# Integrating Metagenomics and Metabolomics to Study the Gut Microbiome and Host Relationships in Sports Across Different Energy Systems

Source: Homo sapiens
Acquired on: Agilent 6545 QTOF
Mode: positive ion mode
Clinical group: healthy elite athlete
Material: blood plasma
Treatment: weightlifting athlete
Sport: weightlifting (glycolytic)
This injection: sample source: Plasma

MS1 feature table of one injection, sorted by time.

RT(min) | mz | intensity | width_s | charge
0.35 | 72.946 | 2.7e3 | 18 | -
0.51 | 84.937 | 2.6e3 | 4 | -
0.53 | 120.936 | 2.1e3 | 3 | -
0.54 | 56.965 | 8.2e3 | 3 | -
0.56 | 189.160 | 9.4e3 | 3 | -
0.56 | 959.966 | 4.4e3 | 5 | -
0.56 | 130.086 | 4.2e3 | 3 | -
0.56 | 943.989 | 1.6e3 | 8 | -
0.61 | 269.048 | 3.6e3 | 4 | -
0.61 | 175.119 | 3.1e3 | 7 | -
0.61 | 130.097 | 1.2e3 | 9 | -
0.63 | 390.991 | 8.2e3 | 4 | -
0.63 | 279.057 | 8.1e3 | 3 | -
0.63 | 369.009 | 6.0e3 | 4 | -
0.63 | 389.973 | 4.1e3 | 5 | -
0.63 | 405.948 | 2.8e3 | 4 | -
0.64 | 316.118 | 9.1e3 | 5 | -
0.64 | 145.049 | 8.1e3 | 3 | -
0.64 | 682.063 | 8.0e3 | 4 | -
0.64 | 959.198 | 5.2e3 | 3 | -
0.64 | 142.086 | 4.6e3 | 4 | -
0.64 | 101.059 | 3.9e3 | 5 | -
0.64 | 241.155 | 3.8e3 | 4 | -
0.64 | 485.359 | 3.6e3 | 3 | -
0.64 | 158.118 | 3.5e3 | 4 | -
0.64 | 194.118 | 3.2e3 | 5 | -
0.64 | 130.050 | 3.1e3 | 14 | -
0.64 | 258.110 | 2.6e3 | 6 | -
0.64 | 152.009 | 2.3e3 | 4 | -
0.64 | 98.096 | 2.0e3 | 3 | -
0.64 | 256.066 | 1.7e3 | 4 | -
0.64 | 225.084 | 1.6e3 | 5 | -
0.66 | 990.126 | 5.8e3 | 4 | 1
0.66 | 123.044 | 5.8e3 | 5 | -
0.66 | 324.002 | 5.1e3 | 6 | -
0.66 | 119.049 | 4.8e3 | 3 | -
0.66 | 698.037 | 4.0e3 | 5 | 1
0.66 | 367.991 | 4.0e3 | 4 | -
0.66 | 118.107 | 3.8e3 | 5 | -
0.66 | 264.987 | 2.9e3 | 6 | -
0.66 | 383.965 | 2.6e3 | 5 | -
0.66 | 146.045 | 2.3e3 | 11 | -
0.66 | 203.103 | 1.9e3 | 10 | -
0.66 | 784.170 | 1.8e3 | 4 | -
0.66 | 937.207 | 1.4e3 | 5 | -
0.66 | 77.039 | 1.3e3 | 5 | -
0.66 | 755.177 | 1.2e3 | 4 | -
0.68 | 676.054 | 9.3e3 | 6 | 1
0.68 | 623.135 | 9.3e3 | 6 | 1
0.68 | 968.144 | 9.2e3 | 5 | 1
0.68 | 116.071 | 7.8e3 | 7 | -
0.68 | 294.134 | 5.9e3 | 10 | 1
0.68 | 134.045 | 5.8e3 | 9 | -
0.68 | 88.039 | 4.9e3 | 11 | -
0.68 | 915.227 | 3.9e3 | 5 | 1
0.68 | 609.147 | 3.9e3 | 7 | 1
0.68 | 928.194 | 3.6e3 | 8 | 1
0.68 | 133.091 | 3.5e3 | 10 | -
0.68 | 923.219 | 2.3e3 | 4 | -
0.68 | 115.070 | 2.2e3 | 10 | -
0.68 | 641.108 | 2.1e3 | 9 | -
0.68 | 133.101 | 1.9e3 | 10 | -
0.68 | 950.177 | 1.8e3 | 6 | -
0.68 | 60.045 | 1.5e3 | 4 | -
0.68 | 136.931 | 1.5e3 | 8 | -
0.68 | 111.092 | 1.5e3 | 24 | -
0.68 | 162.079 | 1.5e3 | 8 | -
0.68 | 115.079 | 1.4e3 | 11 | -
0.68 | 712.993 | 1.3e3 | 6 | -
0.68 | 162.089 | 1.2e3 | 10 | -
0.69 | 983.102 | 5.6e3 | 8 | 1
0.69 | 901.238 | 5.1e3 | 8 | 1
0.69 | 636.104 | 3.3e3 | 6 | -
0.69 | 1005.084 | 2.4e3 | 7 | 1
0.69 | 287.055 | 2.1e3 | 11 | -
0.69 | 300.024 | 1.7e3 | 14 | -
0.69 | 339.974 | 1.4e3 | 6 | -
0.71 | 187.072 | 8.8e3 | 8 | -
0.71 | 235.093 | 6.9e3 | 12 | -
0.71 | 104.071 | 4.9e3 | 10 | -
0.71 | 102.066 | 2.6e3 | 6 | -
0.71 | 607.162 | 2.5e3 | 7 | -
0.71 | 872.185 | 2.2e3 | 10 | 1
0.71 | 171.022 | 1.9e3 | 11 | -
0.71 | 100.039 | 1.8e3 | 5 | -
0.71 | 199.016 | 1.7e3 | 19 | -
0.71 | 102.083 | 1.6e3 | 11 | -
0.71 | 814.180 | 1.4e3 | 4 | -
0.71 | 342.015 | 1.4e3 | 13 | -
0.71 | 187.085 | 1.3e3 | 11 | -
0.71 | 305.028 | 1.2e3 | 11 | -
0.71 | 351.014 | 1.2e3 | 12 | -
0.72 | 189.087 | 3.5e3 | 22 | -
0.72 | 691.013 | 3.3e3 | 16 | -
0.72 | 129.066 | 3.1e3 | 8 | -
0.72 | 349.018 | 3.0e3 | 12 | -
0.72 | 143.082 | 2.3e3 | 8 | -
0.72 | 662.060 | 2.1e3 | 13 | 1
0.72 | 760.036 | 1.8e3 | 11 | 1
0.72 | 231.056 | 1.7e3 | 8 | -
0.72 | 647.021 | 1.6e3 | 21 | -
0.72 | 142.074 | 1.5e3 | 6 | -
0.72 | 271.051 | 1.3e3 | 14 | -
0.72 | 99.003 | 1.2e3 | 14 | -
0.74 | 98.984 | 8.5e3 | 13 | -
0.74 | 188.079 | 4.8e3 | 11 | -
0.74 | 155.998 | 1.2e3 | 14 | -
0.74 | 130.967 | 1.1e3 | 12 | -
0.76 | 243.006 | 5.2e3 | 24 | -
0.76 | 692.018 | 4.2e3 | 23 | -
0.76 | 157.006 | 2.5e3 | 22 | -
0.76 | 99.092 | 2.2e3 | 8 | -
0.76 | 258.030 | 1.6e3 | 16 | -
0.76 | 289.061 | 1.6e3 | 18 | -
0.76 | 259.036 | 1.2e3 | 10 | -
0.77 | 97.076 | 2.3e3 | 14 | -
0.77 | 174.009 | 2.1e3 | 12 | -
0.77 | 249.098 | 2.1e3 | 11 | -
0.77 | 1037.023 | 1.2e3 | 12 | -
0.79 | 114.997 | 8.0e3 | 4 | -
0.79 | 85.029 | 7.0e3 | 4 | -
0.79 | 133.008 | 6.4e3 | 4 | -
0.79 | 145.050 | 5.8e3 | 3 | -
0.79 | 230.159 | 5.6e3 | 6 | -
0.79 | 224.129 | 5.3e3 | 6 | 1
0.79 | 111.008 | 4.4e3 | 3 | -
0.79 | 113.035 | 4.2e3 | 3 | -
0.79 | 142.086 | 3.7e3 | 5 | -
0.79 | 130.086 | 2.9e3 | 3 | -
0.79 | 463.089 | 2.7e3 | 4 | -
0.79 | 141.066 | 2.6e3 | 6 | -
0.79 | 344.014 | 2.2e3 | 6 | -
0.79 | 262.130 | 1.7e3 | 4 | -
0.79 | 113.107 | 1.7e3 | 25 | -
0.79 | 284.080 | 1.6e3 | 4 | -
0.79 | 70.066 | 1.5e3 | 4 | -
0.79 | 199.018 | 1.4e3 | 12 | -
0.81 | 112.100 | 5.5e3 | 28 | -
0.81 | 241.155 | 5.2e3 | 11 | 1
0.81 | 113.964 | 4.0e3 | 7 | -
0.81 | 248.150 | 2.3e3 | 5 | -
0.81 | 245.150 | 2.0e3 | 4 | -
0.81 | 229.999 | 1.9e3 | 28 | -
0.81 | 788.987 | 1.2e3 | 20 | -
0.81 | 72.081 | 1.2e3 | 7 | -
0.82 | 118.065 | 9.1e3 | 5 | -
0.82 | 107.049 | 7.8e3 | 5 | -
0.82 | 527.083 | 7.7e3 | 3 | -
0.82 | 109.065 | 6.6e3 | 5 | -
0.82 | 103.055 | 5.5e3 | 5 | -
0.82 | 137.060 | 4.7e3 | 4 | -
0.82 | 108.081 | 3.9e3 | 4 | -
0.82 | 117.057 | 3.7e3 | 3 | -
0.82 | 105.045 | 3.5e3 | 3 | -
0.82 | 91.055 | 2.3e3 | 4 | -
0.84 | 819.173 | 3.5e3 | 4 | -
0.86 | 693.023 | 1.6e3 | 23 | 1
0.86 | 108.914 | 1.2e3 | 16 | -
0.87 | 71.940 | 2.2e3 | 15 | -
0.87 | 86.070 | 1.2e3 | 20 | -
0.89 | 154.050 | 3.9e3 | 4 | -
0.89 | 136.039 | 3.6e3 | 4 | -
0.89 | 108.044 | 3.0e3 | 5 | -
0.91 | 769.193 | 1.4e3 | 7 | 1
0.91 | 117.935 | 1.4e3 | 30 | -
0.92 | 153.066 | 9.3e3 | 5 | 1
0.92 | 276.144 | 3.7e3 | 6 | -
0.92 | 110.060 | 2.0e3 | 5 | -
0.92 | 257.113 | 1.8e3 | 5 | -
0.92 | 90.903 | 1.7e3 | 18 | -
0.94 | 477.104 | 8.1e3 | 7 | 1
0.94 | 317.116 | 2.3e3 | 5 | -
0.94 | 86.096 | 1.9e3 | 8 | -
0.94 | 448.152 | 1.5e3 | 5 | -
0.94 | 822.107 | 1.4e3 | 5 | 1
0.94 | 148.040 | 1.3e3 | 6 | -
0.94 | 133.106 | 1.2e3 | 8 | -
0.96 | 260.150 | 1.2e3 | 5 | -
0.97 | 247.109 | 1.7e3 | 7 | -
0.99 | 144.102 | 2.3e3 | 7 | -
1.01 | 159.065 | 2.1e3 | 7 | -
1.01 | 85.029 | 1.6e3 | 8 | -
1.01 | 115.979 | 1.4e3 | 6 | -
1.01 | 140.952 | 1.3e3 | 7 | -
1.04 | 262.165 | 4.0e3 | 7 | -
1.04 | 166.072 | 2.7e3 | 6 | -
1.07 | 97.007 | 1.8e3 | 10 | -
1.09 | 158.963 | 1.5e3 | 21 | -
1.10 | 75.936 | 1.2e3 | 8 | -
1.12 | 132.088 | 7.4e3 | 19 | -
1.12 | 170.914 | 2.1e3 | 38 | -
1.14 | 151.061 | 4.2e3 | 8 | -
1.15 | 294.155 | 1.6e3 | 9 | -
1.15 | 97.953 | 1.3e3 | 10 | -
1.17 | 110.035 | 1.3e3 | 7 | -
1.17 | 67.998 | 1.1e3 | 20 | -
1.19 | 317.082 | 1.6e3 | 10 | -
1.19 | 137.046 | 1.4e3 | 6 | -
1.22 | 121.072 | 1.2e3 | 26 | -
1.25 | 132.077 | 5.5e3 | 13 | -
1.27 | 247.127 | 2.1e3 | 7 | -
1.27 | 247.107 | 1.4e3 | 8 | -
1.30 | 75.946 | 2.1e3 | 18 | -
1.30 | 367.150 | 1.7e3 | 7 | -
1.30 | 102.947 | 1.2e3 | 24 | -
1.32 | 128.951 | 1.3e3 | 14 | -
1.34 | 136.076 | 4.4e3 | 5 | -
1.34 | 240.102 | 2.1e3 | 7 | -
1.35 | 146.060 | 4.9e3 | 5 | -
1.35 | 120.045 | 3.2e3 | 6 | -
1.35 | 209.092 | 1.9e3 | 7 | -
1.35 | 192.066 | 1.6e3 | 7 | -
1.37 | 121.064 | 3.0e3 | 16 | -
1.37 | 112.051 | 1.9e3 | 7 | -
1.37 | 117.058 | 1.6e3 | 9 | -
1.38 | 131.049 | 8.2e3 | 6 | 1
1.38 | 102.047 | 6.4e3 | 5 | -
1.38 | 121.105 | 5.1e3 | 6 | -
1.38 | 105.070 | 4.9e3 | 7 | -
1.38 | 511.089 | 2.6e3 | 5 | -
1.38 | 104.069 | 2.4e3 | 7 | -
1.38 | 79.055 | 1.8e3 | 8 | -
1.38 | 118.097 | 1.6e3 | 53 | -
1.38 | 104.077 | 1.6e3 | 6 | -
1.38 | 193.931 | 1.3e3 | 12 | -
1.38 | 101.038 | 1.3e3 | 4 | -
1.40 | 149.060 | 2.0e3 | 6 | -
1.40 | 119.089 | 1.5e3 | 14 | -
1.43 | 130.065 | 1.3e3 | 4 | -
1.50 | 311.124 | 1.7e3 | 8 | -
1.50 | 303.024 | 1.6e3 | 27 | -
1.50 | 165.055 | 1.6e3 | 29 | -
1.50 | 290.159 | 1.2e3 | 8 | -
1.50 | 119.049 | 1.1e3 | 9 | -
1.52 | 160.095 | 2.9e3 | 16 | -
1.52 | 121.072 | 1.3e3 | 18 | -
1.52 | 73.938 | 1.3e3 | 25 | -
1.55 | 114.066 | 1.4e3 | 15 | -
1.55 | 116.071 | 1.2e3 | 14 | -
1.57 | 130.050 | 1.1e3 | 21 | -
1.58 | 73.945 | 5.6e3 | 64 | -
1.62 | 75.945 | 2.7e3 | 17 | -
1.62 | 100.956 | 1.8e3 | 17 | -
1.62 | 128.144 | 1.8e3 | 7 | -
1.63 | 118.943 | 1.5e3 | 27 | -
1.63 | 116.974 | 1.4e3 | 11 | -
1.65 | 220.118 | 1.4e3 | 6 | -
1.67 | 181.072 | 6.0e3 | 7 | 1
1.67 | 117.935 | 2.8e3 | 6 | -
1.67 | 71.940 | 2.7e3 | 30 | -
1.67 | 138.066 | 1.9e3 | 7 | -
1.71 | 106.942 | 2.8e3 | 33 | -
1.73 | 180.088 | 3.5e3 | 8 | 1
1.75 | 97.008 | 1.9e3 | 27 | -
1.75 | 384.115 | 1.8e3 | 8 | -
1.75 | 156.975 | 1.4e3 | 7 | -
1.75 | 115.943 | 1.2e3 | 9 | -
1.76 | 99.958 | 1.7e3 | 99 | -
1.76 | 77.941 | 1.5e3 | 13 | -
1.76 | 88.951 | 1.4e3 | 46 | -
1.76 | 87.924 | 1.4e3 | 8 | -
1.78 | 252.073 | 1.2e3 | 9 | -
1.85 | 105.935 | 4.9e3 | 144 | -
1.85 | 293.116 | 1.9e3 | 8 | -
1.86 | 232.155 | 8.9e3 | 7 | 1
1.86 | 60.987 | 7.1e3 | 105 | -
1.86 | 89.940 | 2.5e3 | 44 | -
1.88 | 173.081 | 1.6e3 | 5 | -
1.88 | 122.053 | 1.4e3 | 7 | -
1.90 | 72.946 | 2.8e3 | 218 | -
1.90 | 85.945 | 2.5e3 | 32 | -
1.95 | 157.006 | 1.5e3 | 7 | -
1.96 | 88.932 | 8.1e3 | 95 | -
1.98 | 126.092 | 7.9e3 | 7 | 1
1.98 | 98.060 | 2.3e3 | 6 | -
2.01 | 73.938 | 1.2e3 | 16 | -
2.03 | 232.155 | 4.8e3 | 7 | -
2.04 | 128.951 | 1.5e3 | 6 | -
2.04 | 293.116 | 1.3e3 | 12 | -
2.09 | 165.055 | 1.3e3 | 7 | -
2.11 | 160.075 | 2.2e3 | 9 | -
2.16 | 195.114 | 4.9e3 | 6 | -
2.16 | 101.940 | 1.4e3 | 7 | -
2.21 | 118.098 | 1.3e3 | 25 | -
2.23 | 106.992 | 3.3e3 | 65 | -
2.24 | 959.965 | 1.4e3 | 31 | -
2.28 | 87.925 | 1.6e3 | 10 | -
2.29 | 71.929 | 4.1e3 | 69 | -
2.31 | 93.984 | 2.3e3 | 13 | -
2.33 | 67.999 | 1.5e3 | 11 | -
2.33 | 121.028 | 1.3e3 | 7 | -
2.34 | 124.051 | 7.5e3 | 5 | -
2.36 | 114.091 | 1.5e3 | 11 | -
2.37 | 276.181 | 1.8e3 | 5 | -
2.42 | 136.061 | 1.1e3 | 4 | -
2.46 | 131.071 | 6.7e3 | 5 | -
2.46 | 116.050 | 3.6e3 | 6 | -
2.46 | 77.039 | 2.8e3 | 7 | -
2.46 | 550.100 | 2.7e3 | 6 | 1
2.46 | 637.234 | 2.4e3 | 4 | -
2.46 | 105.070 | 2.0e3 | 6 | -
2.46 | 409.187 | 1.8e3 | 4 | -
2.46 | 754.189 | 1.6e3 | 4 | -
2.47 | 103.054 | 6.3e3 | 5 | -
2.47 | 189.100 | 5.0e3 | 5 | -
2.47 | 463.105 | 4.2e3 | 4 | -
2.47 | 127.054 | 3.5e3 | 5 | -
2.47 | 141.057 | 3.4e3 | 4 | -
2.47 | 158.084 | 2.3e3 | 5 | -
2.47 | 147.076 | 2.1e3 | 4 | -
2.47 | 145.107 | 2.0e3 | 4 | -
2.47 | 140.049 | 1.7e3 | 4 | -
2.47 | 157.076 | 1.5e3 | 4 | -
2.47 | 128.050 | 1.4e3 | 5 | -
2.49 | 227.079 | 1.5e3 | 7 | -
2.52 | 55.935 | 3.1e3 | 75 | -
2.54 | 100.957 | 1.7e3 | 18 | -
2.54 | 188.095 | 1.4e3 | 5 | -
2.57 | 79.006 | 1.2e3 | 104 | -
2.64 | 75.974 | 1.3e3 | 7 | -
2.64 | 118.098 | 1.3e3 | 9 | -
2.66 | 73.938 | 1.3e3 | 13 | -
2.67 | 261.145 | 2.2e3 | 4 | -
2.67 | 959.964 | 1.8e3 | 17 | -
2.67 | 97.008 | 1.8e3 | 13 | -
2.71 | 132.045 | 1.4e3 | 5 | -
2.71 | 302.197 | 1.3e3 | 10 | -
2.74 | 77.941 | 1.4e3 | 6 | -
2.74 | 98.952 | 1.2e3 | 9 | -
2.75 | 116.973 | 1.8e3 | 4 | -
2.77 | 162.055 | 1.4e3 | 5 | -
2.79 | 173.039 | 1.4e3 | 8 | -
2.80 | 485.358 | 1.5e3 | 25 | -
2.82 | 99.958 | 1.4e3 | 16 | -
2.84 | 244.154 | 2.7e3 | 3 | -
2.84 | 165.055 | 1.5e3 | 17 | -
2.84 | 160.074 | 1.3e3 | 11 | -
2.85 | 153.017 | 1.8e3 | 7 | -
2.89 | 133.052 | 1.3e3 | 6 | -
2.89 | 93.070 | 1.2e3 | 29 | -
2.90 | 134.060 | 2.7e3 | 5 | -
2.90 | 132.044 | 2.2e3 | 6 | -
2.94 | 100.956 | 2.1e3 | 5 | -
2.94 | 77.039 | 1.7e3 | 9 | -
2.94 | 118.943 | 1.6e3 | 8 | -
2.95 | 144.081 | 9.4e3 | 4 | -
2.95 | 118.065 | 9.1e3 | 4 | -
2.95 | 247.144 | 6.5e3 | 4 | -
2.95 | 143.073 | 3.7e3 | 7 | -
2.95 | 170.060 | 3.1e3 | 4 | -
2.95 | 117.070 | 2.1e3 | 7 | -
2.95 | 115.055 | 2.1e3 | 4 | -
2.95 | 142.065 | 2.0e3 | 4 | -
2.95 | 117.057 | 1.4e3 | 5 | -
3.02 | 197.129 | 7.0e3 | 4 | -
3.04 | 120.081 | 2.4e3 | 5 | -
3.04 | 156.974 | 1.5e3 | 12 | -
3.05 | 99.967 | 1.3e3 | 346 | -
3.07 | 247.093 | 1.3e3 | 13 | -
3.12 | 246.171 | 6.9e3 | 5 | -
3.12 | 187.097 | 1.9e3 | 4 | -
3.12 | 90.903 | 1.4e3 | 4 | -
3.18 | 93.984 | 2.3e3 | 16 | -
3.18 | 84.938 | 1.2e3 | 9 | -
3.22 | 95.049 | 3.3e3 | 5 | -
3.22 | 98.961 | 2.6e3 | 11 | -
3.23 | 105.045 | 4.0e3 | 4 | -
3.23 | 187.097 | 2.0e3 | 5 | -
3.27 | 202.107 | 2.4e3 | 8 | -
3.27 | 72.954 | 2.4e3 | 445 | -
3.28 | 585.375 | 8.9e3 | 10 | 1
3.28 | 102.092 | 3.9e3 | 11 | -
3.28 | 145.050 | 1.5e3 | 4 | -
3.30 | 117.935 | 1.7e3 | 10 | -
3.30 | 293.191 | 1.3e3 | 14 | -
3.32 | 123.117 | 2.1e3 | 10 | -
3.32 | 149.060 | 1.3e3 | 6 | -
3.33 | 287.101 | 4.2e3 | 4 | -
3.33 | 101.941 | 1.7e3 | 4 | -
3.33 | 302.196 | 1.2e3 | 14 | -
3.35 | 174.185 | 1.8e3 | 17 | -
3.35 | 147.077 | 1.5e3 | 7 | -
3.38 | 102.946 | 1.6e3 | 11 | -
3.38 | 327.201 | 1.5e3 | 7 | -
3.41 | 97.953 | 1.3e3 | 7 | -
3.46 | 318.192 | 1.7e3 | 4 | -
3.51 | 959.966 | 1.4e3 | 12 | -
3.51 | 119.089 | 1.3e3 | 5 | -
3.53 | 70.942 | 3.4e3 | 5 | -
3.53 | 340.260 | 2.1e3 | 11 | 1
3.55 | 90.948 | 8.3e3 | 343 | -
3.55 | 317.056 | 1.4e3 | 12 | -
3.55 | 165.055 | 1.3e3 | 8 | -
3.56 | 114.128 | 2.4e3 | 3 | -
3.63 | 153.018 | 1.3e3 | 12 | -
3.63 | 649.102 | 1.3e3 | 8 | -
3.66 | 371.228 | 3.3e3 | 6 | -
3.68 | 280.155 | 3.4e3 | 4 | -
3.68 | 388.255 | 1.5e3 | 7 | 1
3.71 | 685.390 | 1.7e3 | 6 | -
